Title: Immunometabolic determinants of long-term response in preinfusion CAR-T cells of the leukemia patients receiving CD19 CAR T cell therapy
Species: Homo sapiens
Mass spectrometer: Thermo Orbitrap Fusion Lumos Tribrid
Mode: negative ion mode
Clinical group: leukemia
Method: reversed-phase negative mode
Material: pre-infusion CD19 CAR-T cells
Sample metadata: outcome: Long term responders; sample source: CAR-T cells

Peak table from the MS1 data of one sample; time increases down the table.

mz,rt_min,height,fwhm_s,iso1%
693.038,9.29,7.3e4,4,-
411.027,9.29,6.5e4,38,-
748.530,9.29,6.3e4,18,-
800.546,9.29,6.3e4,5,-
531.048,9.29,6.2e4,5,-
597.057,9.29,6.2e4,16,-
506.990,9.29,5.4e4,28,-
528.993,9.29,5.0e4,17,-
416.982,9.29,4.9e4,2,-
375.026,9.29,4.6e4,18,-
455.034,9.30,4.4e4,10,-
202.036,9.31,1.6e5,4,-
171.008,9.31,6.3e4,63,-
118.933,9.31,5.1e4,5,-
808.313,9.32,1.9e5,8,-
202.012,9.32,1.0e5,3,-
202.074,9.32,5.1e4,29,-
244.985,9.32,5.0e4,27,-
697.049,9.33,6.6e4,13,-
202.992,9.35,5.6e4,5,-
161.046,9.35,4.7e4,29,-
264.161,9.36,2.4e5,11,-
363.026,9.39,4.4e4,4,-
693.038,9.40,7.1e4,9,-
518.990,9.40,5.6e4,15,-
559.042,9.40,4.6e4,5,-
551.015,9.40,4.4e4,6,-
202.472,9.42,2.6e5,5,-
390.984,9.43,5.9e4,27,-
230.988,9.44,7.8e4,51,-
747.520,9.44,5.7e4,7,-
351.186,9.44,5.1e4,9,-
615.009,9.44,4.7e4,10,-
603.009,9.44,4.5e4,3,-
560.999,9.44,4.4e4,7,-
201.682,9.44,3.3e5,7,-
733.033,9.44,6.9e4,4,-
683.033,9.44,5.8e4,11,-
356.980,9.44,5.4e4,11,-
306.983,9.44,5.4e4,48,-
591.029,9.44,5.0e4,16,-
647.016,9.44,5.0e4,8,-
679.059,9.44,4.9e4,7,-
369.037,9.44,4.5e4,6,-
243.007,9.44,4.5e4,8,-
416.981,9.44,4.5e4,16,-
224.999,9.44,4.4e4,5,-
711.027,9.46,6.3e4,8,-
637.011,9.46,6.2e4,9,-
342.983,9.47,9.6e4,30,-
561.018,9.47,6.0e4,44,-
482.990,9.47,6.0e4,43,-
572.999,9.47,5.8e4,10,-
307.019,9.47,4.8e4,51,-
423.026,9.47,4.7e4,22,-
202.049,9.48,3.2e5,6,-
201.999,9.48,2.1e5,5,-
202.119,9.48,1.7e5,3,-
808.286,9.48,1.4e5,6,-
543.029,9.48,8.1e4,13,-
309.146,9.48,6.9e4,4,-
443.034,9.48,6.8e4,17,-
599.036,9.48,6.2e4,4,-
525.038,9.48,5.8e4,4,-
417.036,9.48,5.4e4,7,-
449.043,9.48,4.6e4,6,-
651.028,9.51,7.6e4,39,-
738.510,9.51,4.5e4,7,-
178.293,9.52,1.6e5,5,-
545.044,9.52,5.3e4,22,-
234.984,9.52,5.2e4,25,-
184.917,9.52,5.0e4,35,-
331.021,9.52,4.8e4,30,-
294.983,9.52,4.6e4,31,-
540.993,9.53,7.0e4,6,-
595.022,9.53,5.6e4,18,-
460.987,9.53,5.6e4,17,-
210.983,9.53,5.3e4,8,-
216.854,9.58,1.5e5,81,-
256.847,9.58,5.3e4,21,-
392.981,9.58,4.4e4,16,-
183.992,9.60,1.9e5,115,-
461.044,9.60,5.8e4,20,-
523.041,9.60,5.0e4,6,-
195.045,9.60,4.5e4,21,-
363.027,9.60,4.5e4,7,-
647.053,9.60,4.4e4,6,-
202.052,9.61,2.3e5,9,-
615.009,9.63,6.9e4,13,-
607.023,9.63,6.0e4,23,-
261.016,9.63,5.5e4,22,-
528.993,9.63,5.3e4,16,-
693.037,9.63,5.1e4,26,-
320.979,9.63,4.6e4,9,-
116.933,9.65,4.5e4,11,-
202.474,9.66,2.8e5,6,-
202.049,9.66,2.2e5,6,-
808.313,9.66,1.6e5,10,-
202.033,9.66,1.3e5,8,-
198.984,9.66,4.6e4,23,-
549.000,9.66,4.4e4,12,-
202.122,9.67,7.7e4,4,-
217.855,9.67,4.4e4,6,-
202.055,9.70,3.2e5,8,-
202.106,9.70,1.9e5,10,-
202.043,9.70,1.9e5,8,-
166.994,9.71,1.4e5,107,-
351.121,9.71,9.7e4,3,-
557.006,9.71,4.5e4,10,-
118.927,9.72,1.7e5,117,-
205.009,9.72,8.8e4,166,-
595.022,9.72,5.2e4,5,-
597.056,9.72,4.8e4,7,-
808.287,9.76,1.1e5,10,-
201.909,9.76,7.4e4,7,-
202.250,9.76,6.1e4,5,-
116.932,9.78,7.4e4,8,-
116.932,9.78,6.2e4,7,-
116.933,9.78,5.0e4,4,-
637.012,9.79,4.6e4,6,-
715.040,9.79,4.4e4,11,-
254.988,9.80,5.6e4,40,-
802.563,9.81,3.2e5,3,50
804.578,9.81,3.1e5,4,48
830.594,9.81,2.0e5,3,-
202.035,9.81,1.5e5,4,-
202.472,9.81,1.4e5,5,-
766.541,9.81,1.3e5,3,-
679.023,9.81,7.7e4,4,-
669.019,9.81,6.0e4,6,-
572.999,9.81,5.8e4,9,-
443.034,9.81,5.6e4,22,-
599.036,9.81,5.6e4,12,-
533.025,9.81,5.1e4,4,-
409.030,9.81,4.9e4,19,-
589.033,9.81,4.8e4,7,-
575.055,9.81,4.6e4,4,-
202.074,9.85,4.4e4,8,-
202.475,9.87,2.1e5,6,-
182.985,9.87,9.0e4,5,-
201.687,9.88,1.9e5,4,-
804.576,9.89,2.0e5,7,-
202.041,9.89,1.7e5,5,-
201.352,9.89,1.5e5,4,-
202.809,9.89,1.5e5,4,-
766.540,9.89,8.3e4,6,-
595.022,9.89,7.1e4,8,-
665.043,9.89,7.1e4,8,-
243.007,9.89,6.4e4,20,-
597.056,9.89,6.0e4,4,-
236.980,9.89,5.6e4,14,-
828.576,9.89,5.5e4,6,-
277.011,9.89,5.5e4,34,-
285.017,9.89,5.5e4,44,-
496.988,9.89,5.3e4,13,-
725.044,9.89,5.2e4,7,-
675.048,9.89,5.2e4,4,-
545.044,9.89,4.8e4,4,-
504.994,9.89,4.8e4,7,-
310.978,9.90,7.3e4,17,-
679.022,9.90,6.8e4,7,-
831.596,9.90,6.6e4,6,-
201.073,9.90,6.5e4,3,-
416.981,9.90,5.0e4,28,-
599.015,9.90,4.6e4,6,-
637.011,9.94,4.6e4,8,-
202.102,9.97,2.9e5,6,-
573.038,9.97,4.4e4,5,-
526.997,10.00,5.5e4,26,-
169.009,10.00,4.6e4,6,-
547.059,10.00,4.4e4,27,-
802.562,10.03,2.1e5,5,-
255.006,10.03,7.3e4,107,-
831.596,10.03,7.1e4,7,-
577.032,10.03,6.7e4,34,-
484.987,10.03,6.6e4,16,-
344.981,10.03,6.5e4,16,-
319.020,10.03,6.1e4,100,-
368.980,10.03,6.1e4,32,-
392.981,10.03,5.7e4,24,-
597.056,10.03,5.7e4,6,-
496.988,10.03,5.6e4,17,-
369.194,10.03,5.5e4,11,-
224.999,10.03,5.4e4,14,-
508.987,10.03,5.4e4,10,-
547.003,10.03,5.3e4,19,-
613.012,10.03,5.0e4,5,-
320.979,10.03,4.8e4,10,-
334.977,10.03,4.8e4,7,-
573.019,10.03,4.7e4,12,-
452.981,10.03,4.6e4,4,-
162.983,10.03,4.5e4,13,-
472.987,10.03,4.4e4,12,-
133.924,10.04,1.6e5,33,-
202.112,10.05,6.0e4,3,-
711.028,10.09,6.3e4,35,-
715.038,10.09,5.5e4,5,-
263.013,10.09,4.9e4,29,-
331.021,10.09,4.8e4,10,-
441.037,10.09,4.7e4,4,-
219.006,10.09,4.7e4,24,-
394.977,10.09,4.7e4,4,-
477.037,10.09,4.6e4,5,-
385.030,10.09,4.5e4,11,-
697.048,10.09,4.4e4,8,-
132.992,10.10,8.8e4,107,-
202.046,10.14,2.0e5,13,-
201.352,10.14,1.6e5,3,-
201.072,10.15,1.4e5,14,-
178.292,10.15,7.7e4,4,-
236.980,10.15,4.9e4,11,-
229.998,10.18,6.1e4,41,-
766.540,10.19,4.7e4,4,-
625.052,10.20,5.8e4,4,-
443.034,10.20,5.8e4,9,-
421.030,10.20,5.1e4,27,-
319.039,10.20,4.8e4,5,-
625.013,10.20,4.6e4,7,-
505.031,10.20,4.4e4,7,-
135.895,10.21,1.6e5,5,-
223.020,10.21,8.4e4,45,-
369.036,10.21,5.5e4,69,-
184.917,10.21,5.1e4,8,-
118.924,10.22,1.8e5,5,-
128.929,10.22,1.3e5,83,-
130.929,10.22,9.8e4,21,-
683.033,10.22,6.8e4,39,-
114.934,10.23,2.4e5,136,-
142.929,10.23,1.6e5,77,-
113.926,10.23,1.5e5,69,-
102.932,10.23,1.3e5,52,-
146.922,10.23,1.1e5,47,-
117.919,10.23,1.1e5,50,-
133.924,10.24,2.0e5,85,-
293.180,10.24,8.1e4,16,-
173.046,10.24,4.5e4,3,-
202.074,10.28,5.0e4,43,-
573.020,10.29,5.4e4,13,-
830.594,10.30,9.5e4,19,-
675.048,10.30,6.6e4,6,-
483.028,10.30,6.4e4,72,-
805.580,10.30,6.1e4,3,-
380.980,10.30,6.0e4,8,-
589.032,10.30,5.8e4,28,-
202.250,10.30,5.6e4,6,-
597.056,10.30,5.5e4,14,-
743.034,10.30,5.1e4,2,-
599.036,10.30,5.0e4,11,-
571.042,10.30,4.6e4,5,-
331.021,10.30,4.4e4,6,-
201.683,10.31,2.4e5,3,-
605.006,10.32,6.2e4,30,-
258.982,10.32,6.1e4,71,-
599.015,10.32,6.0e4,12,-
715.040,10.32,4.9e4,10,-
462.984,10.32,4.6e4,6,-
174.999,10.32,4.6e4,10,-
394.977,10.32,4.5e4,6,-
265.011,10.32,8.1e4,106,-
263.012,10.32,4.5e4,6,-
431.033,10.33,7.3e4,15,-
230.988,10.33,7.0e4,21,-
617.026,10.33,6.7e4,8,-
683.033,10.33,5.6e4,4,-
530.990,10.33,5.2e4,11,-
297.017,10.33,4.6e4,7,-
277.010,10.33,4.6e4,6,-
454.977,10.33,4.4e4,4,-
202.099,10.36,3.2e5,4,-
202.042,10.38,3.0e5,4,-
201.352,10.38,2.7e5,3,-
202.809,10.38,2.5e5,3,-
202.109,10.38,2.3e5,3,-
679.022,10.38,8.7e4,21,-
527.035,10.38,6.7e4,69,-
234.984,10.38,5.9e4,32,-
639.030,10.38,5.1e4,12,-
307.020,10.38,4.4e4,11,-
593.411,10.39,2.5e5,3,50
202.045,10.39,2.1e5,4,-
533.006,10.39,1.9e5,58,-
601.031,10.39,1.8e5,3,-
555.009,10.39,1.7e5,3,-
402.984,10.39,1.0e5,43,-
232.985,10.39,7.8e4,45,-
327.008,10.39,7.3e4,120,-
404.981,10.39,7.1e4,102,-
561.018,10.39,7.0e4,17,-
665.043,10.39,7.0e4,6,-
343.141,10.39,6.9e4,8,-
563.035,10.39,6.9e4,30,-
390.984,10.39,6.8e4,49,-
270.982,10.39,6.6e4,67,-
504.993,10.39,6.0e4,3,-
473.025,10.39,5.9e4,31,-
391.021,10.39,5.9e4,9,-
221.004,10.39,5.5e4,70,-
505.032,10.39,5.5e4,2,-
428.981,10.39,5.4e4,18,-
294.983,10.39,5.3e4,14,-
452.981,10.39,5.1e4,10,-
443.034,10.39,5.1e4,5,-
421.029,10.39,4.9e4,4,-
401.043,10.39,4.6e4,6,-
409.030,10.39,4.5e4,11,-
537.018,10.47,2.8e5,44,-
501.000,10.47,2.3e5,45,-
565.012,10.47,2.1e5,22,-
245.004,10.47,1.0e5,34,-
593.045,10.47,9.7e4,4,-
607.023,10.47,8.9e4,4,-
549.038,10.47,7.5e4,19,-
711.028,10.47,7.4e4,3,-
204.990,10.47,6.7e4,6,-
697.048,10.47,6.6e4,6,-
254.988,10.47,6.6e4,56,-
389.024,10.47,6.5e4,8,-
201.000,10.47,6.4e4,72,-
285.017,10.47,5.9e4,24,-
433.030,10.47,5.8e4,63,-
224.999,10.47,5.6e4,18,-
539.035,10.47,5.6e4,43,-
277.010,10.47,5.6e4,17,-
169.009,10.47,5.3e4,15,-
489.038,10.47,5.1e4,13,-
331.021,10.47,5.0e4,10,-
477.038,10.47,4.9e4,20,-
196.986,10.47,4.5e4,7,-
201.682,10.47,2.5e5,2,-
569.024,10.47,1.9e5,38,-
802.563,10.47,1.6e5,2,-
804.577,10.47,1.5e5,3,-
619.021,10.47,1.4e5,3,-
553.013,10.47,1.2e5,4,-
611.035,10.47,1.1e5,3,-
808.286,10.47,1.1e5,9,-
426.984,10.47,1.0e5,67,-
366.984,10.47,9.7e4,67,-
675.048,10.47,7.6e4,16,-
202.992,10.47,7.5e4,46,-
617.026,10.47,7.4e4,52,-
599.015,10.47,6.9e4,8,-
591.029,10.47,6.6e4,32,-
605.006,10.47,6.0e4,3,-
637.012,10.47,5.9e4,25,-
370.978,10.47,5.2e4,11,-
317.024,10.48,6.0e4,8,-
229.998,10.48,5.3e4,15,-
202.472,10.53,3.1e5,4,-
808.313,10.53,2.1e5,6,-
312.837,10.53,6.1e4,69,-
161.914,10.53,4.7e4,15,-
178.293,10.54,5.8e4,7,-
747.046,10.54,5.3e4,6,-
126.905,10.54,4.6e4,7,-
136.892,10.57,6.2e4,10,-
725.044,10.58,5.2e4,3,-
101.934,10.59,3.0e5,7,-
599.036,10.59,6.9e4,15,-
258.982,10.59,5.4e4,3,-
307.019,10.59,5.3e4,7,-
683.034,10.62,9.1e4,6,-
191.108,10.62,6.1e4,37,-
294.983,10.62,5.8e4,20,-
219.006,10.62,5.7e4,30,-
711.028,10.62,5.6e4,7,-
171.008,10.62,5.4e4,57,-
319.039,10.62,5.0e4,7,-
202.103,10.63,3.0e5,4,-
201.352,10.63,2.2e5,3,-
224.996,10.63,8.5e4,51,-
464.981,10.63,5.7e4,28,-
589.033,10.63,4.7e4,8,-
621.039,10.63,4.4e4,6,-
216.854,10.64,2.6e5,2,-
194.907,10.64,2.3e5,3,-
202.106,10.64,2.2e5,3,-
343.141,10.64,1.3e5,3,-
221.004,10.66,5.0e4,6,-
202.035,10.68,9.7e4,4,-
697.049,10.68,6.0e4,6,-
599.015,10.68,5.9e4,9,-
330.983,10.69,5.4e4,32,-
258.982,10.69,5.2e4,25,-
202.106,10.71,3.3e5,3,-
234.984,10.71,6.2e4,37,-
202.992,10.71,6.1e4,15,-
356.981,10.71,5.5e4,32,-
571.023,10.71,5.3e4,22,-
701.025,10.71,5.2e4,6,-
523.003,10.72,2.1e5,34,-
434.990,10.72,1.5e5,31,-
808.286,10.72,1.4e5,22,-
518.990,10.72,1.1e5,18,-
235.000,10.72,1.1e5,34,-
643.041,10.72,1.1e5,21,-
661.032,10.72,1.0e5,18,-
486.984,10.72,1.0e5,18,-
593.007,10.72,9.9e4,17,-
625.013,10.72,9.3e4,15,-
